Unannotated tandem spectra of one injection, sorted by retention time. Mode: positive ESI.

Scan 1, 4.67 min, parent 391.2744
m/z	intensidad
391.274	10000
149.000	1340
251.034	445
91.028	428

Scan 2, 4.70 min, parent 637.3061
m/z	intensidad
581.242	10000
525.178	3618
393.079	3601
582.245	3579
337.014	3035
637.305	2698
526.180	971
583.247	802
469.114	771
147.094	709
394.084	542
239.031	470
295.096	243
338.016	204

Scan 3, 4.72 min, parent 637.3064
m/z	intensidad
581.242	10000
525.178	3877
393.079	3484
582.245	3354
337.014	2952
637.306	2715
526.181	1163
469.114	687
394.084	611
583.248	595
147.093	587
239.032	415
338.018	403
470.111	219

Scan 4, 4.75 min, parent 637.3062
m/z	intensidad
581.242	10000
525.178	3726
393.079	3679
337.014	3262
582.244	3184
637.306	2822
526.181	1119
469.114	830
147.093	766
583.249	666
394.085	577
239.031	425
338.018	364
295.097	218

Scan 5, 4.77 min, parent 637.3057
m/z	intensidad
581.241	10000
525.178	4070
582.245	3611
393.079	3567
337.015	3196
637.305	2925
526.183	1161
469.113	829
147.093	700
394.082	631
583.247	585
239.031	487
338.018	316
295.098	276

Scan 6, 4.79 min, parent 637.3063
m/z	intensidad
581.242	10000
525.178	4492
337.014	4167
393.079	3948
582.245	3408
637.305	2510
526.182	1390
469.115	1038
147.093	920
394.084	753
239.031	610
583.249	570
338.016	432
295.098	328

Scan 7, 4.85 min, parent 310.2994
m/z	intensidad
228.216	10000
229.219	1467
310.299	1318
88.045	351
102.063	268

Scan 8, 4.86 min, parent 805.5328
m/z	intensidad
805.534	10000
185.133	516

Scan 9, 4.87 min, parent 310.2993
m/z	intensidad
228.216	10000
310.299	1609
229.220	1343
88.044	404
102.063	322

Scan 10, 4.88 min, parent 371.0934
m/z	intensidad
284.998	10000
266.984	5508
299.050	3813
268.965	1951
285.997	1617
283.014	1470
73.013	1425
281.038	1296
149.020	898
303.007	847
300.050	815
267.986	745
225.028	655
169.015	648

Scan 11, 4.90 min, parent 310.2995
m/z	intensidad
228.216	10000
310.300	1396
229.219	1322
102.063	312
88.045	292

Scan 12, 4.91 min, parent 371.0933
m/z	intensidad
284.998	10000
299.050	6206
266.985	5586
268.965	4009
285.998	2791
73.014	2520
286.995	2241
300.050	1620
303.007	1544
91.025	1404
281.039	1400
355.062	1273
267.986	1147
149.021	1121

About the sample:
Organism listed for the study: Moorena bouillonii
MS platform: impact HD
Material: cyanobacterial biomass
Extract: dichloromethane-methanol (2:1)
Latitude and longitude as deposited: 27.35 N, 33.91 E
Setting: Red Sea
Data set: Moorena bouillonii extracts
Tags: Cyanobacterium, Moorena bouillonii
